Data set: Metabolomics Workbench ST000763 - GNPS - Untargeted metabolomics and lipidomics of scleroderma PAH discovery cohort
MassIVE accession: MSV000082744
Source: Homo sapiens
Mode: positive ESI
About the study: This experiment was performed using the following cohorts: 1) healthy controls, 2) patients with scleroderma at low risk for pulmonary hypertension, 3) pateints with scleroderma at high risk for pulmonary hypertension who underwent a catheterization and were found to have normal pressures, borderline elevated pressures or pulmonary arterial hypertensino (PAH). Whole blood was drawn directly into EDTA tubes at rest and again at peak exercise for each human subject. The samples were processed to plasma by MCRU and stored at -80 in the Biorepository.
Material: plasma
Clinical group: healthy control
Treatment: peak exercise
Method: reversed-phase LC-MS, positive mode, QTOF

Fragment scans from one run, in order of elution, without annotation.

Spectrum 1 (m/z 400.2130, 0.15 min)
74.0983/160
84.0861/50
88.0772/601
88.1118/1000
100.1102/123
180.9866/110
252.9435/43
256.9646/455
293.9666/93
295.9227/94
338.9670/167
338.9800/50
339.9759/377
383.2781/44
400.2116/522

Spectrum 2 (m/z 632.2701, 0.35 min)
273.1117/64
299.0895/155
299.1256/405
300.1292/409
315.0856/70
315.1205/208
316.0870/77
425.1168/74
513.1873/165
514.1941/387
572.1987/70
598.1950/43
614.2073/178
615.2177/1000

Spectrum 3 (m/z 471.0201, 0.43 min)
291.0416/138
307.0136/1000
373.0494/41
389.0184/87
471.0192/455

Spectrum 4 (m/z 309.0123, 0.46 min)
59.0624/18
135.0895/28
137.0784/28
137.0916/28
144.9262/201
248.9396/141
249.0632/56
249.1456/19
251.1189/57
291.1594/41
291.1823/163
309.0154/1000

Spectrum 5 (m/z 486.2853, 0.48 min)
83.0874/65
100.1135/616
105.0709/57
387.1813/172
486.2844/1000

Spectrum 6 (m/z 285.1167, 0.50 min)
170.0961/57
187.1233/89
198.0921/233
199.0865/122
200.0955/102
215.1173/153
226.0872/178
227.0815/67
228.0892/441
242.1076/47
243.1127/1000
257.1289/45

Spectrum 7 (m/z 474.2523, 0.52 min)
59.0632/542
60.0658/73
60.0830/54
88.0771/1000
88.1137/690
105.0713/82
119.0870/222
135.0797/59
267.1231/55
281.1398/46
387.1819/312
415.2116/377

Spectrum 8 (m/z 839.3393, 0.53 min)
425.1371/298
453.1676/1000
839.3410/117

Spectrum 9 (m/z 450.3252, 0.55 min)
133.0627/114
134.0689/49
147.1186/57
161.1358/68
244.9932/70
298.1390/77
299.1370/219
321.0272/70
321.2639/45
339.2709/46
377.0943/54
379.2627/76
414.2980/414
415.3160/171
432.2915/117
432.3055/159
433.1530/1000
433.2068/311
433.2960/152
450.3196/135

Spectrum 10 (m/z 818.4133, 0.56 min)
119.0861/111
281.1376/57
387.1798/275
404.2058/164
415.2108/1000
432.2372/490
818.4058/252

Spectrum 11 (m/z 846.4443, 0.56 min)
119.0861/147
135.0811/64
281.1385/138
295.1180/46
397.2007/46
415.2098/1000
432.2365/502
846.4372/176

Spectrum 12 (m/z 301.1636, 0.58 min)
55.0240/149
113.0619/721
132.9357/138
180.9789/841
189.0020/220
196.0821/112
197.0894/112
197.1146/112
209.1090/347
210.0840/174
212.0932/117
225.0866/225
226.0730/120
227.1134/147
240.1035/124
241.0930/124
242.0971/171
255.1145/1000
256.1129/304
266.2142/131
284.1125/330
284.1585/438

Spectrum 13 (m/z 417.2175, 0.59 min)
119.0863/692
120.0896/483
121.0926/127
135.0809/51
136.0858/32
417.2179/1000

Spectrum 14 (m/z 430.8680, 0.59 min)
105.0689/50
111.0530/77
119.0873/111
133.0660/800
151.0748/50
279.1227/224
280.1338/41
297.1321/1000
396.1938/65
413.2003/82
414.1953/99
415.2122/188

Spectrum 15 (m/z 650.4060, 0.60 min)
119.0875/39
219.1744/657
236.1396/31
415.2120/213
432.2320/47
437.1893/86
454.1672/28
650.4031/1000

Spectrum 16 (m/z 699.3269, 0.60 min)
243.1142/174
285.1235/1000
415.2115/102
416.2276/88
433.2365/70
437.1915/189
453.1638/819
699.3221/653

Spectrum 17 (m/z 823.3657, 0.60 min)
409.1625/197
437.1933/1000
823.3644/297

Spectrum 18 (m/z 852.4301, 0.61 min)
437.1930/996
438.1977/1000

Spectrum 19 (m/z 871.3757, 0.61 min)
437.1951/54
453.1681/93
454.1692/266
455.1678/841
456.1710/1000
457.1738/575
871.3760/445

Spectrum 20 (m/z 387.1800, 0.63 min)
105.0713/889
121.0659/165
175.0158/349
231.0781/51
267.1243/67
275.0681/103
331.1310/1000

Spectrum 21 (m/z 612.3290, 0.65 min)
91.0556/41
181.1015/59
198.1279/1000
198.1584/163
415.2096/60
437.1919/47
551.1373/42
552.1379/311
595.1640/55
612.3343/837

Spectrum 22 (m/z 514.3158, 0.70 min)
55.0587/34
83.0885/107
100.1144/674
119.0874/498
135.0823/118
281.1403/107
415.2132/737
512.6810/43
514.3162/1000

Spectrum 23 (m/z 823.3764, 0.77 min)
409.1749/197
437.1941/1000
823.3779/430

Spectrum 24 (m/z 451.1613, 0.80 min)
147.0220/16
147.1174/10
175.0151/54
231.0852/19
275.0734/17
313.1196/27
317.1341/12
321.0309/23
331.1310/180
339.0386/33
369.1952/11
377.0954/80
387.1938/86
395.1058/250
433.1536/120
433.8877/62
434.1597/24
451.1649/1000

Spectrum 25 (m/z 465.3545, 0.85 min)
165.0360/60
279.2114/47
279.2360/47
291.2264/79
315.2242/116
349.0987/117
354.1981/88
361.2398/51
387.3191/55
392.1526/129
401.3340/42
405.1586/83
405.1809/134
405.3372/75
411.3233/270
412.3277/57
429.3377/322
447.3484/562
448.2080/1000
465.3501/821

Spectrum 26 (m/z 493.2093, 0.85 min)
175.0177/57
231.0767/41
275.0709/62
321.0294/53
331.1295/290
377.0910/177
387.1913/175
395.1032/372
433.1563/290
451.1653/920
493.2141/1000

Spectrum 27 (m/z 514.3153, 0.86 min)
83.0880/89
100.1141/886
119.0872/383
135.0819/102
281.1402/88
415.2124/704
514.3156/1000

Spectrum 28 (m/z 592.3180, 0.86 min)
88.1135/19
100.1134/57
331.1317/35
339.0305/8
387.1913/28
395.1016/36
433.1490/28
451.1645/204
493.2094/128
536.2192/8
592.3136/1000

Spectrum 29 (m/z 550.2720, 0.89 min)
100.1177/24
105.0732/44
265.1051/28
337.0197/51
385.1635/51
393.0862/61
419.1966/15
431.2147/20
449.1513/190
451.1730/33
477.1703/36
479.3603/42
490.1259/52
490.3526/16
494.2064/188
497.3679/56
505.2183/93
515.3671/94
533.2165/53
533.3855/68
533.4073/16
550.2772/1000

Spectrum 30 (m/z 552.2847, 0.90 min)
331.1331/139
377.0927/56
387.1891/57
395.1031/172
433.1560/99
451.1638/1000
496.2217/80
535.4078/43
552.2833/819

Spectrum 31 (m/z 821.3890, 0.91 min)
407.1833/969
437.1934/1000
453.1712/40
821.3808/448

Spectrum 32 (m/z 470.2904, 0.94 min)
74.0987/118
88.0764/21
88.1151/27
89.0613/18
100.1142/140
101.1195/17
102.1293/14
133.0871/24
177.1112/19
184.0727/17
221.1419/15
259.2317/19
327.2001/63
371.1999/36
389.3421/62
407.3510/16
417.3387/47
429.1399/26
435.3266/14
435.3485/44
453.3421/261
470.2966/1000

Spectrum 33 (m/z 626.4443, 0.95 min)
100.1142/122
119.0875/68
170.1348/52
212.1373/54
230.2477/1000
272.2572/54
277.2178/109
279.2372/135
313.2394/58
437.1862/51
506.3242/74
527.4258/103
555.4326/149
566.2620/112
573.4571/154
591.4142/87
591.4412/97
591.4669/273
609.2796/151
609.4628/114
609.4822/73
626.4359/640

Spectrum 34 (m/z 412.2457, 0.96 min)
83.0864/67
100.1135/958
359.2955/67
377.3075/40
395.3089/106
412.2494/1000

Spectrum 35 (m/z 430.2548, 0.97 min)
88.1139/36
119.0864/42
133.0652/795
251.1284/715
279.1224/63
385.2012/160
413.1989/169
430.2592/1000

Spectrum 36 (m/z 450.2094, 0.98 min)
119.0867/331
349.0970/57
394.0899/82
405.1570/62
433.1763/1000
450.2137/384

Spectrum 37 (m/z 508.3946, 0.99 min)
163.1486/52
171.1204/39
187.1524/42
223.1672/93
249.1862/71
251.2040/48
339.2699/46
341.2467/73
357.2738/62
359.2574/64
377.2682/143
391.2759/71
403.3571/104
413.3391/96
427.3524/148
437.3424/244
452.1656/111
455.3518/340
473.3621/960
491.3740/877
508.3898/1000

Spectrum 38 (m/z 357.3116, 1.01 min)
59.0633/833
88.1149/106
89.1156/36
100.1132/65
115.0562/40
119.0846/51
129.0673/91
130.0712/86
145.1047/45
227.0459/346
228.0480/267
283.1079/164
284.1125/351
284.1288/79
340.1765/752
340.2810/70
357.3114/1000

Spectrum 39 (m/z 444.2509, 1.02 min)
59.0631/81
100.1151/47
119.0862/682
120.0911/68
135.0805/43
263.1347/57
264.1325/107
265.1364/180
293.1352/108
343.1300/192
363.3232/89
381.3231/76
395.1843/170
399.2129/667
399.2420/63
409.3205/52
426.2968/53
427.2115/1000
427.3239/107
427.3570/80

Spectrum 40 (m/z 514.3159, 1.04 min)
83.0872/23
100.1135/243
119.0862/111
135.0807/25
281.1386/22
415.2116/214
514.3166/1000

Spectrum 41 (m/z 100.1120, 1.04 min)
55.0577/1000
83.0875/779
100.1138/684

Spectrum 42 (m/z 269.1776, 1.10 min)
80.9757/65
98.9849/943
100.9892/1000
155.0488/64
156.0496/85
157.0509/184
212.1133/115
213.1157/223
269.1782/457

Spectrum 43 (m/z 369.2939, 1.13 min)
60.0836/43
98.9842/77
100.1132/47
101.1147/61
102.1281/1000
103.1319/589
119.0870/136
267.1733/57
268.1768/81
270.1429/57
310.2696/41
352.1833/78
369.2982/447

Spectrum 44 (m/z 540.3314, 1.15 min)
100.1115/156
119.0871/35
197.1958/19
274.1811/44
274.2733/336
379.1594/30
397.2224/18
441.2262/125
469.3821/14
479.1679/14
480.3021/27
481.1047/14
481.2285/14
481.2493/19
487.3758/21
487.3936/22
504.4193/30
505.3850/68
523.3754/43
540.3323/1000

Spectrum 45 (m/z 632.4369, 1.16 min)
100.1127/231
267.1725/137
366.2763/1000
533.2578/79

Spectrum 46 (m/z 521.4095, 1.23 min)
104.1075/159
105.1101/47
124.9994/51
184.0730/1000
185.0759/301
503.3317/409

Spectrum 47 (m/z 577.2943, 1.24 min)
59.0621/85
419.1920/45
450.2023/93
460.1806/152
478.1985/1000
517.1576/50
577.2944/622

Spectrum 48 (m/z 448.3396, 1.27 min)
223.0516/91
279.1147/56
319.0491/61
335.1806/53
375.1122/165
431.1747/1000
448.3413/268

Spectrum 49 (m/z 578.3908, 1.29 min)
184.0730/120
502.3283/67
520.3392/1000
578.3920/151

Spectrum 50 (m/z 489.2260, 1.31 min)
59.0620/236
105.0707/26
119.0839/26
120.0851/12
133.0618/77
134.0685/29
159.1136/14
231.0881/13
249.1136/44
250.1175/36
310.1810/20
416.2126/58
426.2327/35
445.3755/18
472.2809/102
489.2271/1000

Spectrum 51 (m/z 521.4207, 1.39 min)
86.0975/41
104.1076/228
105.1110/63
124.9997/58
184.0732/1000
185.0760/299
503.3324/581

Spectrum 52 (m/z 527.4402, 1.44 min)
59.0634/222
100.1149/18
119.0853/13
219.1712/34
427.2112/9
467.2735/21
468.2740/22
510.3751/17
527.4410/1000

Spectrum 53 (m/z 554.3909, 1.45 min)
184.0720/381
478.3334/41
496.3387/1000
519.4076/70
537.4128/42
554.3902/200

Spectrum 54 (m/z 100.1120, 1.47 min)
53.0427/41
55.0578/1000
83.0872/730
100.1138/592

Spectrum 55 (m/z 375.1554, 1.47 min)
115.0583/51
119.0849/26
130.0901/41
133.0622/28
141.0710/47
142.0778/300
157.1030/414
173.0573/478
225.0834/78
225.0946/66
274.1810/92
292.0850/27
340.2055/29
375.1599/1000

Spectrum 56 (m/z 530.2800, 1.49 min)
83.0873/55
100.1135/403
119.0853/160
137.1346/55
189.1596/164
197.1571/80
217.1184/56
225.0402/57
233.1745/58
279.2248/95
325.2704/102
363.3009/72
389.2731/1000
431.1829/157
431.2071/533
471.2406/360
471.2615/372
477.3939/62
485.2940/94
495.4034/63
513.4074/321
518.3212/193

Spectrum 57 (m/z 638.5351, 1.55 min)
83.0875/13
100.1122/152
184.0730/31
300.2878/19
478.2634/7
496.3327/10
496.3527/7
503.4113/10
518.3211/24
521.4147/34
534.2810/78
539.4285/19
557.4508/14
560.3555/19
578.3705/33
578.3964/13
580.3687/7
594.3550/6
636.4865/13
638.5291/1000

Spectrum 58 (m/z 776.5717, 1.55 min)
133.0842/27
177.1100/18
184.0701/6
265.1574/7
300.2956/14
301.2796/8
437.2005/13
496.3245/13
498.3368/8
515.3165/7
518.3423/9
519.3212/5
557.1815/5
591.3618/88
616.1797/31
617.1763/126
617.2131/11
716.2590/15
759.5378/52
759.5660/17
776.5728/1000

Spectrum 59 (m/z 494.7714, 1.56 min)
100.1126/283
183.0403/236
184.0710/59
184.0796/342
228.9957/198
353.2664/164
432.1775/272
435.1547/545
435.1700/1000
477.2090/714
477.2287/381
478.2241/572

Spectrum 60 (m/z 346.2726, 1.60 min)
98.9858/400
100.1138/47
174.9932/274
176.9873/76
250.9984/204
252.9947/225
262.1668/41
284.0243/53
287.1608/75
329.0066/903
329.0810/75
329.1936/103
329.2736/69
346.2762/1000
